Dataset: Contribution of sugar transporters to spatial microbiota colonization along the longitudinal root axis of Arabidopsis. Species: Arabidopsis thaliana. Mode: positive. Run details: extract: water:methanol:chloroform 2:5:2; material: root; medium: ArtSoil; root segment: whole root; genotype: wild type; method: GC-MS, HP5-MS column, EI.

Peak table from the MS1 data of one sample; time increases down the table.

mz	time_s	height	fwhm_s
209.031	690	3.6e3	2
267.086	691	4.6e3	1
217.082	694	1.3e4	1
292.135	694	1.6e4	2
220.095	694	6.9e3	2
117.038	694	4.5e3	2
205.107	694	4.3e3	2
148.067	698	1.6e4	19
447.111	698	5.0e3	2
129.075	698	4.1e3	1
89.041	698	4.1e3	2
198.059	698	1.3e4	2
156.048	698	6.3e3	2
288.109	698	5.2e3	2
170.064	698	4.7e3	2
304.104	698	4.3e3	2
156.079	698	3.7e3	2
105.069	700	1.3e4	2
250.126	700	1.2e4	2
104.061	700	5.7e3	2
144.080	700	3.7e3	2
158.065	700	3.7e3	2
159.071	700	3.5e3	2
133.088	700	3.7e4	2
84.045	700	1.8e4	2
91.054	700	1.6e4	2
132.080	700	1.1e4	2
146.097	700	9.1e3	2
103.055	700	6.6e3	2
114.073	700	5.6e3	2
130.067	700	5.2e3	3
104.060	700	5.0e3	2
117.062	700	3.8e3	2
131.040	700	8.5e3	2
299.072	700	6.6e3	2
102.070	700	3.8e3	2
134.044	701	3.5e3	24
184.040	702	3.9e3	2
272.124	702	3.5e3	2
117.039	705	5.7e3	1
130.035	708	1.4e4	2
131.072	708	8.9e3	2
244.084	708	5.5e3	2
128.053	708	5.5e3	2
118.066	708	4.5e3	2
186.081	708	3.5e3	2
116.054	708	2.0e4	2
74.046	708	1.2e4	3
61.011	708	5.2e3	5
143.063	708	5.2e3	2
100.057	708	5.1e3	2
129.045	708	4.0e3	2
133.016	708	4.1e3	3
306.150	709	1.5e4	2
234.110	709	7.6e3	2
205.107	709	7.5e3	2
133.048	709	3.5e3	3
191.092	709	3.8e3	3
217.107	709	1.6e4	2
299.071	709	4.0e3	2
155.089	711	7.2e3	2
221.069	711	3.7e3	1
116.061	711	5.3e3	2
101.042	711	3.8e3	2
117.070	711	4.9e3	1
211.001	712	1.1e4	4
217.107	712	1.4e4	2
75.104	713	4.3e3	10
157.088	714	6.9e3	3
156.084	714	1.9e4	2
342.151	715	1.8e4	2
239.056	715	1.6e4	2
244.119	716	5.1e3	3
217.108	717	1.8e4	1
186.062	723	5.3e3	2
203.101	723	4.4e3	2
100.058	723	3.6e4	2
218.109	723	3.6e4	1
204.098	723	3.0e4	2
258.099	723	2.8e4	2
140.053	723	2.7e4	2
158.068	723	2.6e4	2
174.094	723	2.5e4	2
131.036	723	2.1e4	2
221.085	723	1.5e4	2
130.079	723	1.3e4	1
320.154	723	1.2e4	1
214.073	723	1.2e4	2
245.126	723	1.2e4	2
77.023	723	1.2e4	86
132.033	723	1.2e4	2
274.129	723	9.8e3	2
219.110	723	9.7e3	2
114.073	723	9.1e3	2
61.011	723	8.7e3	2
72.039	723	8.6e3	2
202.108	723	8.4e3	2
150.050	723	7.2e3	2
112.058	723	7.0e3	2
117.036	723	6.9e3	2
113.065	723	6.2e3	2
101.062	723	5.8e3	1
115.078	723	4.8e3	2
189.078	723	4.7e3	2
159.075	723	4.5e3	2
276.112	723	4.5e3	1
220.105	723	4.2e3	2
151.041	723	4.1e3	2
98.044	723	4.0e3	2
332.120	723	4.0e3	2
163.096	723	3.8e3	2
216.085	723	3.6e3	1
89.041	723	3.6e3	2
103.017	724	3.4e3	2
217.107	724	1.2e4	2
282.109	725	4.6e3	2
267.087	726	2.1e4	2
223.097	726	1.7e4	2
193.068	726	8.4e3	2
110.096	729	2.7e4	2
218.104	729	1.9e4	2
170.100	729	1.2e4	2
93.069	729	1.2e4	2
192.120	729	1.1e4	2
134.096	729	9.2e3	2
91.054	729	8.3e3	2
81.065	729	7.9e3	2
122.097	729	7.9e3	2
62.017	729	6.8e3	2
109.089	729	4.7e3	2
82.065	729	2.5e4	2
83.074	729	2.1e4	2
80.049	729	1.8e4	2
108.080	729	1.7e4	2
94.066	729	1.4e4	2
69.069	729	1.3e4	2
67.054	729	1.2e4	2
185.123	729	1.0e4	2
97.089	729	9.8e3	2
136.112	729	9.4e3	2
95.083	729	6.5e3	2
87.027	729	3.8e3	2
119.085	729	3.6e3	2
68.057	729	3.4e3	2
63.009	729	3.4e3	2
188.093	732	5.5e3	1
217.107	732	6.2e3	2
174.113	733	2.4e4	2
197.111	733	6.4e3	2
333.139	733	5.6e3	2
86.042	733	4.1e3	2
204.099	734	3.7e3	2
226.126	735	5.9e3	2
117.037	735	2.2e4	2
257.194	735	1.1e4	2
129.038	735	7.4e3	2
591.183	740	5.3e3	2
592.180	740	3.7e3	1
341.019	741	3.9e3	2
267.000	743	1.9e4	1
415.038	743	1.6e4	1
207.035	743	8.2e3	2
339.039	743	5.0e3	2
489.059	743	4.0e3	2
341.024	743	3.9e3	2
333.139	743	3.8e3	2
324.996	743	3.4e3	2
326.968	743	1.6e4	2
231.124	743	1.4e4	2
69.033	743	1.2e4	2
217.107	743	9.2e3	2
384.957	743	8.9e3	2
189.076	743	6.7e3	2
83.014	743	5.4e3	2
117.036	743	5.0e3	3
205.106	743	4.7e3	2
399.006	743	4.6e3	1
359.066	743	4.3e3	1
163.097	743	4.2e3	2
218.107	743	3.5e3	2
204.100	749	3.5e3	4
307.158	750	5.2e3	2
217.107	751	2.1e4	4
189.078	751	4.3e3	2
69.032	751	7.1e3	2
245.103	751	2.4e4	2
66.021	751	4.2e3	77
221.085	752	4.6e3	3
246.108	752	5.7e3	3
218.103	752	3.6e4	1
131.075	752	3.2e4	2
202.072	752	3.0e4	1
159.081	752	2.8e4	1
149.054	752	2.6e4	2
189.093	752	2.2e4	2
348.172	752	1.6e4	1
333.148	752	1.6e4	2
190.096	752	1.3e4	1
142.083	752	1.3e4	2
243.099	752	1.2e4	2
316.123	752	9.2e3	1
144.050	752	8.2e3	1
172.091	752	7.3e3	2
203.081	752	7.0e3	2
61.011	752	6.8e3	2
204.109	752	6.7e3	2
118.079	752	6.6e3	1
169.079	752	6.5e3	1
143.074	752	5.7e3	1
100.021	752	4.7e3	2
90.073	752	4.6e3	2
260.120	752	4.5e3	1
100.057	753	3.1e4	1
117.081	753	2.0e4	1
215.103	753	1.4e4	1
130.043	753	1.1e4	1
128.053	753	1.1e4	1
259.121	753	1.0e4	1
114.073	753	9.8e3	2
115.071	753	9.0e3	1
216.093	753	8.6e3	1
244.092	753	6.6e3	1
118.076	753	6.4e3	2
72.038	753	6.0e3	2
160.081	753	4.2e3	2
101.056	753	4.2e3	1
146.080	753	4.1e3	2
125.053	753	3.9e3	1
103.019	753	3.8e3	2
150.051	753	3.6e3	3
305.142	753	6.6e3	2
408.201	753	5.0e3	2
103.056	753	5.9e3	5
246.112	753	4.4e3	1
451.078	754	5.1e3	2
221.085	755	3.8e3	2
174.113	757	6.4e3	2
307.159	762	1.8e4	2
103.057	762	1.5e4	2
189.077	762	9.4e3	2
204.100	762	4.8e3	3
73.124	762	4.3e3	2
277.149	762	4.2e3	2
129.039	762	7.4e3	2
169.105	762	7.1e3	2
117.038	762	5.7e3	2
187.115	762	4.6e3	2
205.106	762	3.5e3	2
303.145	762	4.9e3	2
157.085	764	2.7e4	2
74.045	764	1.9e4	3
83.060	764	1.8e4	3
229.119	764	1.7e4	2
158.071	764	1.6e4	2
131.074	764	1.5e4	2
90.073	764	1.5e4	2
139.069	764	1.0e4	2
230.112	764	8.6e3	2
275.127	764	8.4e3	2
145.092	764	7.2e3	2
61.011	764	6.4e3	4
160.079	764	5.5e3	2
115.047	764	4.2e3	3
87.051	764	4.0e3	2
84.045	764	2.9e4	3
116.053	764	2.0e4	2
140.056	764	7.5e3	2
130.060	764	5.8e3	3
258.102	764	5.7e3	3
72.039	764	4.5e3	3
128.053	764	4.4e3	3
133.033	764	4.3e3	4
172.102	764	4.2e3	3
128.086	764	3.9e3	5
142.068	764	3.9e3	3
220.095	765	6.9e3	2
268.083	766	2.5e4	2
166.069	766	4.5e3	2
224.092	766	4.0e3	2
116.085	766	3.4e3	1
199.126	766	4.7e3	2
292.222	767	8.5e3	2
221.133	767	5.7e3	1
277.198	767	2.0e4	2
127.025	767	4.2e3	106
101.042	767	4.1e3	1
129.038	767	2.8e4	1
217.107	767	9.5e3	2
306.151	767	9.5e3	2
288.122	767	9.1e3	2
155.050	767	1.0e4	2
155.094	767	6.9e3	1
89.041	767	4.7e3	5
307.153	767	3.9e3	2
275.160	768	1.6e4	2
171.094	768	4.9e3	2
272.116	768	3.9e3	2
276.160	768	3.8e3	2
117.041	768	3.6e3	2
200.111	769	3.5e3	2
97.101	769	2.2e4	2
221.085	769	3.5e3	4
123.117	770	5.5e3	2
83.083	770	5.2e3	2
81.069	770	4.4e3	2
137.133	770	4.0e3	2
231.122	770	6.6e3	3
69.069	770	4.9e3	2
143.054	770	3.8e3	2
217.082	770	5.6e3	1
105.072	770	4.4e3	2
394.185	770	3.5e3	2
277.148	770	2.0e4	2
160.079	770	2.0e4	2
189.077	770	1.7e4	2
321.138	770	1.1e4	2
161.084	770	4.8e3	2
466.195	770	4.1e3	2
305.111	770	4.0e3	2
293.141	771	4.3e3	2
299.088	771	3.8e3	2
84.083	771	4.4e3	1
156.088	771	4.2e3	1
232.119	771	7.3e3	1
345.139	772	5.4e3	2
245.103	772	5.1e3	2
255.089	772	4.4e3	2
145.066	772	3.6e3	1
309.135	772	1.1e4	2
174.113	772	4.0e3	2
319.156	773	3.7e3	2
272.150	774	4.7e3	2
130.065	774	3.7e3	3
129.071	774	2.3e4	1
129.037	774	1.7e4	1
243.121	774	1.4e4	2
143.053	774	1.3e4	1
103.056	774	1.1e4	1
81.034	774	9.6e3	1
155.054	774	9.0e3	1
161.064	774	6.5e3	1
317.144	774	6.4e3	1
69.031	774	6.4e3	2
142.080	774	6.3e3	1
113.041	774	5.0e3	1
116.029	774	4.8e3	1
89.041	774	4.5e3	2
183.049	774	3.7e3	1
169.069	774	3.6e3	1
117.037	775	1.9e4	1
133.016	775	1.4e4	1
133.048	775	1.3e4	1
171.084	775	1.2e4	1
103.020	775	8.6e3	1
101.032	775	6.1e3	1
245.107	775	4.8e3	1
130.063	775	4.5e3	3
332.165	775	3.9e3	1
127.054	775	3.6e3	1
207.033	777	2.0e4	2
341.018	777	8.7e3	2
369.122	777	7.7e3	2
295.103	777	1.5e4	1
281.051	777	1.3e4	2
282.051	777	3.9e3	2
191.091	778	6.2e3	2
217.107	778	1.2e4	1
147.173	779	3.6e3	6
156.083	779	4.4e3	6
197.132	780	5.1e3	4
117.071	784	8.4e3	2
76.028	788	3.6e4	2
91.054	788	2.9e4	2
131.036	788	2.4e4	2
153.046	788	2.0e4	2
227.140	788	2.0e4	1
63.023	788	1.9e4	2
185.071	788	1.8e4	2
78.036	788	1.5e4	2
160.076	788	1.5e4	2
333.168	788	1.4e4	2
142.056	788	1.3e4	2
62.015	788	1.1e4	2
114.040	788	9.9e3	2
159.068	788	9.7e3	2
145.055	788	9.2e3	2
88.027	788	8.9e3	2
90.043	788	8.8e3	2
158.068	788	8.3e3	2
140.051	788	7.9e3	2
61.010	788	7.5e3	2
87.022	788	7.4e3	2
291.128	788	6.9e3	2
306.148	788	6.8e3	2
64.023	788	6.3e3	2
334.165	788	6.1e3	2
119.056	788	4.7e3	2
228.140	788	4.7e3	1
305.141	788	4.6e3	2
170.068	788	4.6e3	2
